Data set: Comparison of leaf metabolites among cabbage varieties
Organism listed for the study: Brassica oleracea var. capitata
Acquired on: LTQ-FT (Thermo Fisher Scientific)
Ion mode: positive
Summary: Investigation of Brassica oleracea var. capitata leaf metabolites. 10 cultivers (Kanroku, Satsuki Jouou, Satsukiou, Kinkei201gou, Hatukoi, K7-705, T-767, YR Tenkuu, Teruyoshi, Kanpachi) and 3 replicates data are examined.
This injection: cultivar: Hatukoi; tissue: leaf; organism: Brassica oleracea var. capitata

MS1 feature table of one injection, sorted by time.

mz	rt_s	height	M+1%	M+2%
1101.613	2855	1.5e4	-	-
702.475	2855	1.4e4	68	-
717.527	2855	1.0e4	-	-
694.452	2855	1.0e4	-	-
757.544	2855	8.5e3	-	-
1495.791	2857	1.8e4	-	-
249.206	2857	1.1e4	-	-
1020.757	2857	9.6e3	-	-
700.490	2857	9.1e3	-	-
714.507	2857	8.0e3	-	-
726.327	2859	1.3e4	-	-
524.371	2861	2.3e4	-	-
999.785	2861	1.4e4	-	-
686.500	2861	9.4e3	-	-
382.029	2863	3.4e4	-	-
556.173	2863	1.5e4	-	-
345.282	2863	1.5e4	-	-
310.310	2863	1.5e4	-	-
712.459	2863	8.0e3	-	-
554.176	2865	5.5e4	-	-
308.000	2865	3.2e4	-	-
309.997	2865	2.7e4	-	-
376.021	2865	2.7e4	-	-
266.232	2865	1.9e4	-	-
804.577	2865	7.8e3	-	-
382.029	2869	3.2e4	-	-
223.495	2869	1.1e4	-	-
1101.768	2871	1.2e4	-	-
704.511	2871	9.7e3	-	-
724.456	2873	1.1e4	-	-
732.481	2873	1.1e4	-	-
1371.962	2873	8.4e3	-	-
1114.734	2873	8.1e3	-	-
828.577	2874	1.5e4	-	-
236.179	2874	1.3e4	-	-
249.206	2876	1.4e4	-	-
1316.741	2876	1.4e4	-	-
673.480	2876	1.3e4	-	-
359.747	2876	1.3e4	-	-
725.475	2876	1.2e4	-	-
1000.785	2876	1.1e4	-	-
377.050	2876	8.4e3	-	-
707.492	2876	8.1e3	-	-
345.282	2878	1.3e4	-	-
818.915	2878	1.3e4	-	-
714.517	2878	1.0e4	-	-
1123.797	2878	8.4e3	-	-
1122.648	2878	7.6e3	-	-
717.536	2881	1.3e4	-	-
716.598	2883	1.3e4	64	-
1060.513	2883	1.3e4	-	-
726.327	2883	9.6e3	-	-
705.526	2885	2.0e4	-	-
1102.637	2885	9.8e3	-	-
381.028	2885	9.2e3	-	-
378.049	2885	9.0e3	-	-
703.215	2885	8.4e3	-	-
551.853	2886	1.9e4	-	-
1125.762	2886	8.2e3	-	-
376.022	2888	1.9e4	-	-
377.046	2888	1.4e4	-	-
715.455	2888	1.2e4	-	-
235.186	2888	1.1e4	-	-
596.475	2888	1.0e4	-	-
600.506	2888	8.9e3	-	-
717.544	2888	8.9e3	-	-
685.428	2888	7.8e3	-	-
308.000	2890	3.0e4	-	-
1324.841	2890	8.4e3	-	-
716.553	2892	2.1e4	41	-
235.165	2892	9.7e3	-	-
382.029	2894	3.7e4	-	-
716.534	2894	3.0e4	-	-
1118.795	2894	9.6e3	-	-
999.783	2896	1.1e4	-	-
612.208	2896	1.0e4	-	-
1296.773	2896	9.5e3	-	-
1124.722	2898	3.0e4	-	-
266.232	2900	1.9e4	-	-
378.018	2900	1.7e4	-	-
1121.733	2900	1.5e4	-	-
1101.632	2900	1.4e4	-	-
1146.755	2900	9.9e3	-	-
223.497	2900	8.8e3	-	-
717.588	2900	7.8e3	-	-
345.282	2902	1.5e4	-	-
727.510	2902	1.1e4	-	-
711.482	2902	1.0e4	-	-
1062.508	2908	1.1e4	-	-
684.468	2908	8.3e3	-	-
308.001	2909	3.1e4	-	-
811.400	2909	1.8e4	-	-
539.622	2909	1.3e4	-	-
725.511	2909	1.1e4	-	-
1102.617	2909	1.0e4	-	-
540.595	2909	9.8e3	-	-
1317.749	2909	9.0e3	-	-
266.232	2911	2.0e4	-	-
716.584	2911	1.4e4	-	-
694.452	2911	1.0e4	-	-
804.576	2911	7.7e3	-	-
713.512	2913	2.1e4	-	-
576.506	2915	8.9e3	-	-
1121.641	2917	2.0e4	-	-
715.510	2917	1.3e4	-	-
1085.695	2917	1.1e4	-	-
359.742	2917	1.0e4	-	-
379.048	2917	9.5e3	-	-
235.186	2921	1.2e4	-	-
728.367	2921	9.3e3	-	-
673.479	2921	9.2e3	-	-
810.399	2922	3.3e4	-	-
309.997	2922	2.6e4	-	-
609.269	2922	1.6e4	-	-
698.447	2922	9.4e3	-	-
382.029	2924	2.8e4	-	-
266.232	2924	1.6e4	-	-
249.206	2924	1.1e4	-	-
1102.634	2924	9.4e3	-	-
381.035	2926	4.5e4	-	-
380.040	2926	2.4e4	-	-
378.018	2928	1.6e4	-	-
551.853	2928	1.4e4	-	-
1118.765	2928	8.4e3	-	-
727.511	2928	8.2e3	-	-
623.287	2930	9.4e3	-	-
237.187	2930	9.4e3	-	-
1371.966	2930	9.2e3	-	-
1319.770	2931	1.5e4	-	-
745.501	2931	1.5e4	-	-
1142.661	2933	1.6e4	-	-
1125.726	2933	9.5e3	-	-
1369.955	2933	8.0e3	-	-
266.232	2935	1.8e4	-	-
630.191	2935	1.1e4	-	-
717.527	2935	1.1e4	-	-
726.325	2935	9.6e3	-	-
1066.642	2935	9.3e3	-	-
724.457	2935	7.9e3	-	-
828.576	2937	1.7e4	-	-
269.810	2937	1.0e4	-	-
309.997	2939	2.3e4	-	-
1125.610	2939	1.5e4	-	-
1140.575	2939	1.3e4	-	-
1020.754	2939	1.1e4	-	-
541.271	2939	7.8e3	-	-
609.269	2942	1.6e4	-	-
714.507	2944	2.1e4	-	-
377.047	2944	1.2e4	-	-
1015.793	2944	1.1e4	-	-
235.186	2944	9.1e3	-	-
1124.539	2944	8.7e3	-	-
685.496	2945	1.4e4	-	-
1153.153	2949	1.5e4	-	-
269.813	2949	1.2e4	-	-
699.496	2951	1.3e4	-	-
1219.780	2952	2.1e4	-	-
327.271	2954	3.0e4	-	-
1140.863	2954	1.1e4	104	-
1317.751	2954	9.9e3	-	-
1065.638	2956	1.2e4	-	-
728.488	2956	9.4e3	-	-
382.029	2957	3.3e4	-	-
1107.675	2957	1.2e4	-	-
628.195	2959	5.4e4	-	-
683.465	2959	1.4e4	-	-
810.456	2959	7.9e3	-	-
1123.792	2961	7.6e3	-	-
1147.760	2961	7.5e3	-	-
249.206	2962	8.8e3	-	-
629.194	2966	2.0e4	-	-
803.564	2966	1.8e4	-	-
811.402	2966	1.2e4	-	-
378.018	2968	1.4e4	-	-
1060.514	2970	1.8e4	-	-
810.937	2970	7.8e3	-	-
223.501	2971	1.4e4	-	-
1085.695	2971	1.4e4	-	-
747.467	2971	7.9e3	-	-
1355.781	2973	2.7e4	-	-
764.492	2973	2.5e4	53	-
764.515	2973	2.1e4	60	-
1183.667	2973	1.8e4	136	-
864.584	2973	1.6e4	-	-
585.429	2973	1.5e4	-	-
359.751	2973	1.1e4	-	-
767.541	2973	1.1e4	-	-
769.449	2973	8.4e3	67	-
1218.777	2975	2.6e4	-	-
586.433	2975	1.0e4	-	-
804.577	2975	1.0e4	-	-
1357.783	2975	9.9e3	-	-
497.111	2977	1.1e4	-	-
764.568	2977	1.1e4	-	-
1102.617	2977	1.1e4	-	-
377.047	2977	1.0e4	-	-
817.558	2977	1.0e4	-	-
382.029	2979	3.4e4	-	-
626.478	2979	1.6e4	-	-
1321.777	2979	9.2e3	-	-
